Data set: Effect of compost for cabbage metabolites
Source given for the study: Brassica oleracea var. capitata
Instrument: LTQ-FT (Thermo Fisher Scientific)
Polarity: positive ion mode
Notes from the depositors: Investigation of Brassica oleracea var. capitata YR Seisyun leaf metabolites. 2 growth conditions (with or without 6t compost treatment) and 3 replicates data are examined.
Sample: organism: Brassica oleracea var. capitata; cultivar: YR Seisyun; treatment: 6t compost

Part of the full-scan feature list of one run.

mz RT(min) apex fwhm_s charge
318.149 18.47 1.0e5 10 -
380.032 18.50 1.2e5 127 -
700.280 18.60 2.1e5 9 1
399.121 18.67 2.5e5 8 1
496.105 18.70 4.4e5 11 1
479.078 18.70 7.2e4 11 -
513.131 18.70 7.0e4 11 -
877.194 18.70 7.0e4 9 -
399.111 18.70 5.8e4 11 -
236.184 18.79 5.6e4 23 -
470.105 18.89 5.2e4 8 -
457.127 18.92 9.4e4 9 -
613.126 18.96 1.3e5 11 -
369.118 18.96 8.1e4 9 -
387.128 18.96 6.0e4 7 -
633.202 19.08 1.7e5 8 -
874.297 19.11 5.7e4 10 -
236.184 19.29 5.8e4 59 -
404.151 19.33 5.5e4 15 1
538.191 19.33 5.3e4 8 -
556.105 19.36 4.3e5 8 1
404.155 19.36 3.6e5 13 1
790.276 19.36 1.6e5 8 1
225.076 19.36 5.8e4 11 -
379.038 19.39 6.8e4 127 1
387.201 19.47 1.8e5 9 -
235.180 19.73 2.9e5 87 -
469.353 19.91 4.9e4 97 -
236.184 19.95 6.3e4 41 -
235.180 20.08 2.9e5 18 -
379.038 20.27 6.3e4 96 -
772.265 20.42 6.6e4 10 1
251.085 20.49 1.2e5 7 -
455.108 20.52 7.7e4 7 -
399.121 20.52 4.7e4 9 -
469.353 20.63 5.0e4 39 -
437.149 20.99 3.6e5 9 1
839.260 21.06 1.3e5 8 1
1080.355 21.06 5.6e4 10 -
869.271 21.13 6.1e4 9 -
235.180 21.37 3.1e5 67 1
235.180 21.74 3.2e5 52 1
540.612 21.77 5.4e4 47 -
469.353 22.36 5.6e4 147 -
697.233 22.46 5.4e4 11 -
235.180 22.51 3.3e5 37 -
235.176 22.58 5.8e4 65 -
496.131 22.73 1.8e5 10 -
469.121 22.73 5.7e4 8 -
236.184 22.81 6.9e4 38 -
628.213 22.93 7.3e4 10 1
323.121 22.93 5.4e4 10 -
323.123 22.96 2.7e5 12 -
306.097 22.96 2.0e5 10 1
914.371 22.96 6.4e4 12 1
411.139 22.96 4.7e4 8 -
494.116 23.14 7.7e4 10 1
772.266 23.29 6.7e5 10 1
772.227 23.29 1.1e5 10 1
235.183 23.29 5.2e4 9 -
531.170 23.32 1.2e6 10 1
235.180 23.32 3.3e5 32 1
469.353 23.57 5.2e4 39 -
501.160 23.63 1.9e5 7 -
742.255 23.63 1.1e5 11 1
266.232 23.82 4.7e4 59 -
236.184 23.89 7.5e4 41 -
540.612 23.97 8.0e4 182 -
236.184 24.04 7.8e4 9 -
531.170 24.07 4.9e4 9 1
469.353 24.16 5.3e4 37 -
235.180 24.41 3.4e5 15 1
540.946 24.41 5.7e4 53 -
457.290 24.54 5.3e4 11 -
235.180 24.70 3.4e5 18 1
377.041 24.85 9.1e4 483 -
379.038 24.95 7.3e4 245 1
235.180 25.10 3.5e5 33 -
737.228 25.20 9.9e5 9 1
978.323 25.20 2.5e5 11 1
737.194 25.20 1.4e5 9 1
236.184 25.36 7.5e4 45 -
619.275 25.39 6.6e4 9 -
266.232 25.39 4.8e4 146 -
469.353 25.51 5.3e4 56 -
707.217 25.55 2.1e5 9 1
948.313 25.55 1.0e5 9 1
236.184 25.58 7.6e4 31 -
235.180 25.81 3.5e5 60 -
235.181 26.06 3.4e5 9 1
810.899 26.06 5.4e4 73 -
235.180 26.46 3.6e5 11 1
376.029 26.50 7.7e4 579 -
235.180 26.62 3.7e5 13 -
737.228 26.69 2.4e5 8 1
978.323 26.69 7.2e4 8 -
235.180 26.91 3.6e5 11 -
235.180 27.11 3.7e5 32 -
810.916 27.36 2.2e5 1909 -
236.184 27.36 7.5e4 44 -
235.180 27.58 3.7e5 8 -
236.184 27.77 7.9e4 33 -
810.398 28.00 5.7e4 494 -
236.184 28.15 7.9e4 27 -
377.041 28.22 9.6e4 203 -
235.180 28.42 3.8e5 16 1
540.612 28.42 9.1e4 323 -
810.373 28.48 5.2e4 1078 -
469.353 28.55 5.7e4 67 -
235.180 28.82 3.8e5 24 1
235.180 29.04 3.5e5 15 -
469.353 29.04 5.3e4 17 -
235.176 29.27 6.7e4 17 -
469.353 29.43 5.4e4 79 -
540.946 29.48 6.6e4 231 -
235.180 29.65 3.6e5 18 1
378.039 29.70 5.0e4 379 -
235.180 29.80 3.7e5 13 -
380.032 29.83 1.7e5 756 -
379.038 29.92 7.6e4 284 -
236.184 29.98 7.9e4 40 -
235.180 30.46 3.7e5 24 -
236.184 30.75 6.7e4 18 -
235.180 30.88 3.8e5 24 1
377.041 31.51 9.9e4 270 -
235.180 31.64 3.9e5 34 -
811.418 31.64 9.6e4 1684 -
609.256 31.74 8.4e4 1686 -
235.180 31.84 3.9e5 10 1
235.176 31.87 6.2e4 8 -
235.180 32.01 3.9e5 41 -
236.184 32.50 5.7e4 12 -
235.180 32.80 3.8e5 14 -
380.032 32.80 1.6e5 147 1
469.353 33.04 7.3e4 156 -
316.284 33.18 5.5e4 8 -
378.039 33.51 5.0e4 49 -
316.284 33.61 2.3e5 8 1
235.180 33.65 4.1e5 40 -
235.180 33.78 4.2e5 8 1
236.184 34.02 9.0e4 68 -
469.353 34.22 7.4e4 95 -
235.180 34.25 4.2e5 18 -
378.039 34.29 5.3e4 60 -
235.180 34.45 4.2e5 14 -
810.415 34.49 2.4e5 1674 -
380.032 34.49 1.8e5 60 -
235.180 34.62 4.1e5 12 -
318.300 34.82 3.4e5 12 1
318.297 34.82 7.5e4 10 -
318.293 34.82 5.8e4 10 1
235.176 34.85 6.8e4 31 -
235.180 34.88 4.1e5 12 -
469.353 34.92 6.5e4 33 -
236.184 35.01 9.1e4 24 -
469.353 35.28 6.8e4 98 -
235.180 35.35 4.3e5 16 1
380.032 35.56 1.7e5 13 -
540.946 35.59 9.1e4 230 -
376.043 35.80 5.1e4 18 1
266.232 35.86 4.7e4 14 -
379.038 35.89 8.4e4 354 -
677.374 35.96 5.7e4 10 1
235.180 36.03 4.3e5 43 -
609.291 36.03 4.8e4 1305 -
235.180 36.17 4.3e5 16 1
380.032 36.17 1.8e5 46 -
1120.727 36.17 5.6e4 815 -
379.038 36.20 8.3e4 51 -
376.043 36.37 4.7e4 18 -
235.180 36.46 4.1e5 22 1
404.206 36.46 2.1e5 9 1
266.232 36.46 1.8e5 22 1
762.211 36.46 7.4e4 13 1
790.379 36.46 6.1e4 9 1
995.453 36.46 5.9e4 13 1
387.180 36.49 2.1e5 9 1
249.206 36.49 6.8e4 16 -
504.259 36.52 7.9e4 14 1
639.258 36.58 5.9e4 10 -
126.543 36.63 1.4e5 7 -
126.542 36.63 1.3e5 7 -
727.363 36.63 7.0e4 24 -
253.078 36.63 6.6e4 8 -
541.280 36.63 4.9e4 8 -
253.091 36.66 5.8e4 14 -
253.086 36.69 6.5e6 14 1
505.164 36.69 1.2e6 10 1
253.081 36.69 1.1e6 14 1
126.543 36.69 2.0e5 10 -
126.542 36.69 1.9e5 10 -
254.085 36.69 1.5e5 14 1
126.544 36.69 7.9e4 9 -
294.112 36.69 7.9e4 9 -
861.359 36.69 6.1e4 12 1
126.541 36.69 4.9e4 15 -
253.084 36.72 1.5e6 14 1
726.359 36.72 1.6e5 234 -
609.269 36.75 6.4e4 1389 -
235.180 36.95 4.4e5 31 1
